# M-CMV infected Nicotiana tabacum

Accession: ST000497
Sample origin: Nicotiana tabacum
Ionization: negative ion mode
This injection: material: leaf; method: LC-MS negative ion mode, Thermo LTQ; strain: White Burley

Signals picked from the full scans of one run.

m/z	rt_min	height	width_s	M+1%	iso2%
500.2	1.51	8.6e2	3	-	-
317.3	1.51	7.5e2	8	-	-
296.2	1.51	7.1e2	3	-	-
228.1	1.52	2.9e3	2	-	-
444.3	1.52	7.6e2	3	-	-
323.2	1.52	7.6e2	3	-	-
383.2	1.52	7.6e2	2	-	-
367.1	1.53	1.4e3	2	-	-
267.1	1.53	1.4e3	3	-	-
236.1	1.53	8.0e2	7	-	-
309.0	1.53	6.9e2	3	-	-
501.2	1.54	3.8e3	3	18	13
86.3	1.55	1.3e3	5	-	-
343.2	1.55	1.2e3	3	-	-
270.2	1.55	6.3e2	3	-	-
382.2	1.56	1.1e3	2	-	-
359.2	1.56	7.3e2	3	-	-
419.1	1.56	4.9e3	2	23	-
727.2	1.56	1.4e3	2	44	-
302.2	1.56	6.9e2	3	-	-
469.3	1.56	6.0e2	4	-	-
423.2	1.56	5.6e2	6	-	-
138.0	1.57	4.8e3	3	-	-
430.9	1.57	4.0e3	2	24	15
224.1	1.57	1.2e3	3	-	-
407.1	1.57	7.1e2	2	-	-
250.2	1.58	2.2e3	6	-	-
358.1	1.58	8.1e2	3	-	-
827.1	1.58	7.7e2	3	-	-
251.0	1.59	3.5e3	2	11	-
634.1	1.59	9.1e2	3	-	-
971.5	1.59	9.0e2	2	-	-
350.1	1.59	6.0e2	1	-	-
170.1	1.60	4.3e3	2	-	-
331.4	1.60	3.1e3	2	-	-
206.1	1.60	2.1e3	2	-	-
268.2	1.60	1.4e3	3	-	-
355.1	1.60	1.3e3	1	-	-
353.1	1.60	1.1e3	4	36	-
304.4	1.60	9.3e2	3	-	-
305.2	1.60	7.4e2	8	-	-
278.4	1.60	6.6e2	4	-	-
437.1	1.61	1.3e3	2	34	19
330.2	1.61	6.3e2	4	-	-
363.1	1.61	6.2e2	2	-	-
356.1	1.61	5.9e2	3	-	-
175.1	1.61	3.1e3	2	-	-
217.1	1.61	2.5e3	2	-	-
377.2	1.61	2.3e3	2	22	-
416.8	1.61	1.2e3	2	-	-
421.2	1.62	2.8e3	2	29	-
290.2	1.62	1.6e3	2	-	-
335.0	1.62	1.3e3	2	-	-
380.2	1.62	1.3e3	2	-	-
373.1	1.62	1.1e3	2	-	-
549.0	1.62	6.4e2	2	-	-
474.5	1.62	5.4e2	4	-	-
325.2	1.63	1.5e3	2	-	-
128.3	1.63	8.0e2	7	-	-
393.0	1.63	6.8e2	4	-	-
240.1	1.63	5.9e2	3	-	-
229.1	1.64	2.2e3	3	-	-
666.4	1.64	1.8e3	3	40	14
298.1	1.64	1.8e3	3	26	-
263.0	1.64	1.7e3	3	-	-
264.1	1.64	9.9e2	3	-	-
110.2	1.64	7.1e2	5	-	-
402.4	1.64	6.4e2	5	-	-
337.2	1.65	1.1e3	3	-	-
445.6	1.65	9.9e2	4	-	-
291.1	1.65	7.5e2	3	-	-
468.3	1.65	7.3e2	2	-	-
356.2	1.66	1.3e3	2	-	-
419.1	1.66	9.0e2	2	-	-
154.1	1.67	1.5e3	3	-	-
420.1	1.67	6.2e2	5	-	-
309.1	1.68	4.2e3	2	20	-
266.1	1.68	1.7e3	3	-	-
228.1	1.68	1.6e3	2	-	-
236.1	1.68	1.1e3	5	-	-
267.1	1.68	1.0e3	3	-	-
317.4	1.68	8.4e2	12	-	-
377.1	1.68	7.6e2	3	-	-
989.2	1.68	7.0e2	2	26	-
301.0	1.70	3.6e3	2	16	-
384.2	1.70	1.4e3	2	-	-
304.2	1.70	9.5e2	3	-	-
244.1	1.70	9.4e2	6	-	-
370.2	1.70	8.1e2	2	-	-
364.2	1.70	7.5e2	4	-	-
361.2	1.70	5.3e2	5	-	-
367.2	1.71	2.7e3	3	-	-
433.2	1.71	1.3e3	2	38	-
369.3	1.71	1.2e3	3	-	-
571.2	1.71	6.6e2	2	-	-
529.1	1.71	6.0e2	4	-	-
314.3	1.71	5.6e2	5	-	-
393.1	1.71	2.6e3	2	21	12
251.1	1.71	1.9e3	3	-	-
206.3	1.71	9.4e2	3	-	-
